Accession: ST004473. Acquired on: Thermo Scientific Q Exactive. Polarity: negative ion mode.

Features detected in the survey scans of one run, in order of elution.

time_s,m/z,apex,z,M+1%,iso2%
558,158.939,5.4e4,-,-,-
559,114.936,5.5e4,-,-,-
559,165.019,5.2e4,-,-,-
559,213.015,4.7e4,-,-,-
561,73.029,4.2e5,-,-,-
561,112.986,2.5e5,-,-,-
562,176.983,6.4e4,-,-,-
562,246.898,4.8e4,-,-,-
564,181.009,3.6e5,-,-,-
564,310.935,5.3e4,-,-,-
564,144.975,4.0e4,-,-,-
565,157.098,2.0e5,-,-,-
565,136.892,8.0e4,-,-,-
565,128.045,5.5e4,-,-,-
565,280.957,3.9e4,-,-,-
566,188.939,1.4e5,-,-,-
566,123.989,8.7e4,-,-,-
566,270.942,8.6e4,-,-,-
566,294.904,5.0e4,-,-,-
566,101.981,4.7e4,-,-,-
566,222.915,3.7e4,-,-,-
568,134.895,2.8e5,-,-,-
568,162.960,2.4e5,-,-,-
568,140.964,1.3e5,-,-,-
568,246.981,1.2e5,-,-,-
568,256.996,6.2e4,-,-,-
569,204.971,2.2e5,-,-,-
569,228.932,1.7e5,-,-,-
569,180.926,8.9e4,-,-,-
569,142.996,5.6e4,-,-,-
571,106.041,3.4e5,-,-,-
571,94.005,8.5e4,-,-,-
571,144.111,7.3e4,-,-,-
571,176.984,6.8e4,-,-,-
571,118.969,5.3e4,-,-,-
571,213.015,3.9e4,-,-,-
571,120.057,3.9e4,-,-,-
572,219.077,1.2e5,-,-,-
572,98.949,5.1e4,-,-,-
572,156.965,4.6e4,-,-,-
572,121.072,3.9e4,-,-,-
572,150.017,3.7e4,-,-,-
574,105.038,3.8e5,-,-,-
574,130.108,1.7e5,-,-,-
574,145.050,6.9e4,-,-,-
574,103.004,5.1e4,-,-,-
574,328.984,4.0e4,-,-,-
574,201.113,3.9e4,-,-,-
575,190.043,7.9e4,-,-,-
575,120.020,7.7e4,-,-,-
575,130.121,7.4e4,-,-,-
575,342.016,7.1e4,-,-,-
575,134.024,6.0e4,-,-,-
575,130.182,5.8e4,-,-,-
575,155.071,5.6e4,-,-,-
575,174.056,5.5e4,-,-,-
575,149.024,5.2e4,-,-,-
575,213.150,4.4e4,-,-,-
575,286.058,4.4e4,-,-,-
576,188.046,2.5e5,-,-,-
576,246.028,1.6e5,-,-,-
576,323.156,1.0e5,-,-,-
576,235.072,8.6e4,-,-,-
576,265.148,8.4e4,-,-,-
576,365.167,7.4e4,-,-,-
576,136.863,7.1e4,-,-,-
576,319.097,5.7e4,-,-,-
576,136.016,5.4e4,-,-,-
576,248.057,4.4e4,-,-,-
578,179.038,4.2e5,-,-,-
578,246.066,2.6e5,-,-,-
578,214.070,2.3e5,-,-,-
578,252.083,1.9e5,-,-,-
578,204.055,1.7e5,-,-,-
578,253.217,1.7e5,-,-,-
578,268.122,1.6e5,-,-,-
578,448.196,1.0e5,-,-,-
578,138.988,8.8e4,-,-,-
578,343.172,8.6e4,-,-,-
578,213.186,8.2e4,-,-,-
578,250.111,8.1e4,-,-,-
578,310.042,6.5e4,-,-,-
578,282.252,6.1e4,-,-,-
579,128.072,1.6e5,-,-,-
579,228.064,1.3e5,-,-,-
579,389.128,6.5e4,-,-,-
579,399.142,6.3e4,-,-,-
579,198.075,5.7e4,-,-,-
579,141.056,5.5e4,-,-,-
579,421.227,5.2e4,-,-,-
579,165.041,4.9e4,-,-,-
581,272.099,2.4e5,-,-,-
581,317.102,1.7e5,-,-,-
581,135.971,1.5e5,-,-,-
581,359.150,1.4e5,-,-,-
581,276.044,1.4e5,-,-,-
581,119.947,1.3e5,-,-,-
581,317.140,1.1e5,-,-,-
581,294.094,8.9e4,-,-,-
581,136.863,8.1e4,-,-,-
581,297.244,8.0e4,-,-,-
581,92.928,7.1e4,-,-,-
581,299.138,6.5e4,-,-,-
581,147.946,5.9e4,-,-,-
581,307.047,5.5e4,-,-,-
581,165.056,4.9e4,-,-,-
581,271.228,4.8e4,-,-,-
581,126.031,4.6e4,-,-,-
581,126.056,4.3e4,-,-,-
582,318.055,8.4e4,-,-,-
582,248.024,7.5e4,-,-,-
582,286.974,6.2e4,-,-,-
582,115.921,5.6e4,-,-,-
582,370.079,5.0e4,-,-,-
582,180.041,4.1e4,-,-,-
583,143.991,1.3e5,-,-,-
583,117.056,9.0e4,-,-,-
583,114.936,6.7e4,-,-,-
583,89.926,5.4e4,-,-,-
583,222.937,5.0e4,-,-,-
583,227.078,4.5e4,-,-,-
583,274.097,3.7e4,-,-,-
585,112.052,3.1e5,-,-,-
585,128.045,6.3e4,-,-,-
585,310.935,4.6e4,-,-,-
585,199.134,4.2e4,-,-,-
585,354.102,3.8e4,-,-,-
586,141.070,1.7e5,-,-,-
586,130.043,1.1e5,-,-,-
586,270.943,9.3e4,-,-,-
586,180.926,8.4e4,-,-,-
586,158.939,7.2e4,-,-,-
586,100.004,6.1e4,-,-,-
586,204.913,5.2e4,-,-,-
586,352.945,4.9e4,-,-,-
586,213.015,4.7e4,-,-,-
586,97.029,4.6e4,-,-,-
586,160.935,4.4e4,-,-,-
586,220.945,4.1e4,-,-,-
588,223.020,1.5e5,-,-,-
588,328.069,8.7e4,-,-,-
588,159.102,5.0e4,-,-,-
589,133.050,1.3e5,-,-,-
589,175.984,8.2e4,-,-,-
589,215.129,6.2e4,-,-,-
589,146.046,5.7e4,-,-,-
589,116.043,4.9e4,-,-,-
590,140.963,1.7e5,-,-,-
590,130.051,4.9e4,-,-,-
590,294.904,4.4e4,-,-,-
592,112.052,3.2e5,-,-,-
592,92.975,5.9e4,-,-,-
593,301.121,8.1e4,-,-,-
593,102.020,4.8e4,-,-,-
595,105.989,3.8e5,-,-,-
595,231.050,4.6e4,-,-,-
596,141.071,1.5e5,-,-,-
596,206.002,1.1e5,-,-,-
596,217.106,4.0e4,-,-,-
597,233.021,2.5e5,-,-,-
597,140.964,1.7e5,-,-,-
597,324.006,1.5e5,-,-,-
597,149.043,1.4e5,-,-,-
597,188.036,1.3e5,-,-,-
597,222.012,6.4e4,-,-,-
597,326.001,6.4e4,-,-,-
597,175.996,5.1e4,-,-,-
597,176.983,4.4e4,-,-,-
597,346.026,4.2e4,-,-,-
597,263.985,3.7e4,-,-,-
597,207.999,3.7e4,-,-,-
599,144.030,2.1e5,-,-,-
599,319.077,1.5e5,1,11,-
599,100.040,1.3e5,-,-,-
599,306.033,9.9e4,-,-,-
599,232.026,8.4e4,-,-,-
599,294.001,6.9e4,-,-,-
599,270.039,6.4e4,-,-,-
599,290.056,6.2e4,-,-,-
599,264.022,5.3e4,-,-,-
599,216.902,4.4e4,-,-,-
599,244.032,4.0e4,-,-,-
599,312.050,3.7e4,-,-,-
599,236.992,3.7e4,-,-,-
600,149.041,5.7e4,-,-,-
602,148.101,2.1e5,-,-,-
602,126.020,9.1e4,-,-,-
602,94.005,8.6e4,-,-,-
602,158.989,3.9e4,-,-,-
603,115.004,1.3e5,-,-,-
603,137.024,6.9e4,-,-,-
605,119.035,1.7e5,-,-,-
605,220.996,8.1e4,-,-,-
605,283.029,6.6e4,-,-,-
606,202.026,2.1e5,1,16,-
606,236.971,1.7e5,-,-,-
606,299.006,9.4e4,-,-,-
606,256.996,8.9e4,-,-,-
606,179.035,3.8e4,-,-,-
606,145.971,3.7e4,-,-,-
607,140.963,1.6e5,-,-,-
607,147.986,1.5e5,-,-,-
607,123.989,1.2e5,-,-,-
607,130.136,1.1e5,-,-,-
607,235.974,8.3e4,-,-,-
607,322.968,4.2e4,-,-,-
609,240.964,5.9e4,-,-,-
609,222.915,5.2e4,-,-,-
609,156.943,4.6e4,-,-,-
609,206.950,4.1e4,-,-,-
609,280.957,3.8e4,-,-,-
610,199.098,1.9e5,-,-,-
610,129.019,1.2e5,-,-,-
610,159.015,7.5e4,-,-,-
610,153.092,4.6e4,-,-,-
612,174.105,4.2e5,1,7,-
612,132.982,3.9e5,-,-,-
612,130.135,3.9e5,-,-,-
612,254.171,2.2e5,-,-,-
612,297.157,2.0e5,-,-,-
612,132.030,1.1e5,-,-,-
612,380.164,1.0e5,-,-,-
612,156.121,7.6e4,-,-,-
612,112.104,4.2e4,-,-,-
612,184.968,3.9e4,-,-,-
612,320.142,3.8e4,-,-,-
612,197.082,3.6e4,-,-,-
613,90.971,4.0e5,-,-,-
613,201.113,1.2e5,-,-,-
613,144.975,8.6e4,-,-,-
613,361.156,7.8e4,-,-,-
613,176.093,5.7e4,-,-,-
613,96.960,5.6e4,-,-,-
613,327.916,4.0e4,-,-,-
615,221.951,3.2e5,-,-,-
615,221.067,2.1e5,-,-,-
615,237.092,2.0e5,-,-,-
615,116.035,1.6e5,-,-,-
615,105.019,1.2e5,-,-,-
615,134.061,1.1e5,-,-,-
615,343.072,1.1e5,-,-,-
615,182.057,1.0e5,-,-,-
615,94.030,9.0e4,-,-,-
615,142.996,8.2e4,-,-,-
615,261.944,7.4e4,-,-,-
615,112.937,6.9e4,-,-,-
615,109.029,5.8e4,-,-,-
615,218.044,5.6e4,-,-,-
615,139.043,5.5e4,-,-,-
615,112.040,5.4e4,-,-,-
615,315.114,5.2e4,-,-,-
615,315.910,5.2e4,-,-,-
615,152.072,4.8e4,-,-,-
615,217.108,4.6e4,-,-,-
615,215.093,4.6e4,-,-,-
615,182.010,4.1e4,-,-,-
615,281.039,3.9e4,-,-,-
615,241.108,3.7e4,-,-,-
616,171.066,2.7e5,-,-,-
616,117.929,1.9e5,-,-,-
616,127.077,1.5e5,-,-,-
616,108.022,1.4e5,-,-,-
616,99.926,1.2e5,-,-,-
616,224.057,9.6e4,-,-,-
616,173.057,9.0e4,-,-,-
616,114.934,8.3e4,-,-,-
616,171.041,7.9e4,-,-,-
616,108.029,7.8e4,-,-,-
616,259.057,7.7e4,-,-,-
616,192.061,7.3e4,-,-,-
616,118.927,5.1e4,-,-,-
616,157.050,4.9e4,-,-,-
616,272.883,4.8e4,-,-,-
616,159.041,4.7e4,-,-,-
616,201.077,3.8e4,-,-,-
616,192.911,3.7e4,-,-,-
616,285.135,3.6e4,-,-,-
618,348.140,2.7e5,-,-,-
618,130.135,2.3e5,-,-,-
618,160.089,1.3e5,-,-,-
618,135.895,5.8e4,-,-,-
618,287.065,5.0e4,-,-,-
618,189.077,4.4e4,-,-,-
618,240.155,4.4e4,-,-,-
619,173.082,2.2e5,-,-,-
619,72.993,1.1e5,-,-,-
619,148.102,1.1e5,-,-,-
619,135.030,6.5e4,-,-,-
619,283.142,5.4e4,-,-,-
619,81.046,5.0e4,-,-,-
620,136.892,1.5e5,-,-,-
620,95.010,5.0e4,-,-,-
623,235.072,1.6e5,-,-,-
623,122.072,7.9e4,-,-,-
623,432.084,4.5e4,-,-,-
625,166.062,5.7e4,-,-,-
626,284.052,2.8e5,1,16,-
626,313.120,2.5e5,1,18,-
628,145.014,1.9e5,-,-,-
628,236.953,7.7e4,-,-,-
628,107.036,7.1e4,-,-,-
628,251.097,6.8e4,-,-,-
628,132.057,5.4e4,-,-,-
628,180.041,3.9e4,-,-,-
629,281.108,2.5e5,1,18,-
629,196.994,1.4e5,-,-,-
629,115.921,6.4e4,-,-,-
629,236.024,6.3e4,-,-,-
629,265.148,6.0e4,-,-,-
629,327.063,4.5e4,-,-,-
629,338.056,4.3e4,-,-,-
629,236.002,4.0e4,-,-,-
630,181.064,3.2e5,1,12,-
630,356.029,2.0e5,1,20,39
630,107.050,1.8e5,-,-,-
630,134.061,1.3e5,-,-,-
630,441.081,9.0e4,-,-,-
630,278.044,8.4e4,-,-,-
630,117.035,8.4e4,-,-,-
630,608.160,8.4e4,1,32,-
630,417.060,7.8e4,-,-,-
630,216.043,7.7e4,-,-,-
630,162.056,7.3e4,-,-,-
630,94.951,6.5e4,-,-,-
630,136.077,4.7e4,-,-,-
630,465.126,3.6e4,-,-,-
632,586.178,3.9e5,1,34,-
632,238.025,3.5e5,1,9,35
632,276.054,1.5e5,-,-,-
632,789.235,1.2e5,1,56,-
632,249.981,6.1e4,-,-,-
632,133.053,5.2e4,-,-,-
632,279.992,5.2e4,-,-,-
632,419.056,4.1e4,-,-,-
632,296.007,3.8e4,-,-,-
633,354.032,2.0e5,-,-,-
633,399.096,2.0e5,1,22,-
633,278.001,1.2e5,-,-,-
633,186.104,6.6e4,-,-,-
633,468.100,6.2e4,-,-,-
633,218.022,6.1e4,-,-,-
633,421.078,5.7e4,-,-,-
633,278.035,4.5e4,-,-,-
633,602.153,4.4e4,-,-,-
633,250.981,4.2e4,-,-,-
635,112.052,3.2e5,-,-,-
635,208.935,7.3e4,-,-,-
636,235.954,1.5e5,-,-,-
636,72.009,6.7e4,-,-,-
636,220.179,3.8e4,-,-,-
637,203.052,1.6e5,-,-,-
637,344.073,9.3e4,-,-,-
637,427.086,8.9e4,1,22,-
637,198.954,6.8e4,-,-,-
640,245.043,2.8e5,-,-,-
640,115.004,8.0e4,-,-,-
642,179.990,3.4e5,-,-,-
642,159.066,7.5e4,-,-,-
642,420.105,5.5e4,-,-,-
643,179.988,2.3e5,-,-,-
645,87.045,3.4e5,-,-,-
645,308.013,1.3e5,-,-,-
645,183.005,9.8e4,-,-,-
645,95.010,7.0e4,-,-,-
646,154.947,2.8e5,-,-,-
646,242.041,1.4e5,-,-,-
646,348.005,5.2e4,-,-,-
647,76.970,3.9e5,-,-,-
647,176.984,8.8e4,-,-,-
647,379.091,5.6e4,-,-,-
647,232.979,5.1e4,-,-,-
649,130.135,1.5e5,-,-,-
649,130.061,1.3e5,-,-,-
649,260.007,5.6e4,-,-,-
649,324.044,5.3e4,-,-,-
650,190.040,8.1e4,-,-,-
650,120.020,6.1e4,-,-,-
650,534.151,6.0e4,-,-,-
650,148.041,5.6e4,-,-,-
650,228.205,3.8e4,-,-,-
650,287.026,3.8e4,-,-,-
652,112.052,3.0e5,-,-,-
652,289.070,1.6e5,-,-,-
652,161.045,6.4e4,-,-,-
652,133.014,4.6e4,-,-,-
652,147.946,4.4e4,-,-,-
652,319.128,4.3e4,-,-,-
652,234.008,4.0e4,-,-,-
653,255.133,4.2e5,1,10,-
653,212.060,3.9e5,-,-,-
653,292.034,3.3e5,1,17,39
653,349.092,3.1e5,1,13,40
653,200.054,2.1e5,-,-,-
653,85.029,1.4e5,-,-,-
653,233.151,1.2e5,-,-,-
653,232.012,9.8e4,-,-,-
653,119.947,8.6e4,-,-,-
653,232.050,8.2e4,-,-,-
653,274.061,7.3e4,-,-,-
653,254.106,6.2e4,-,-,-
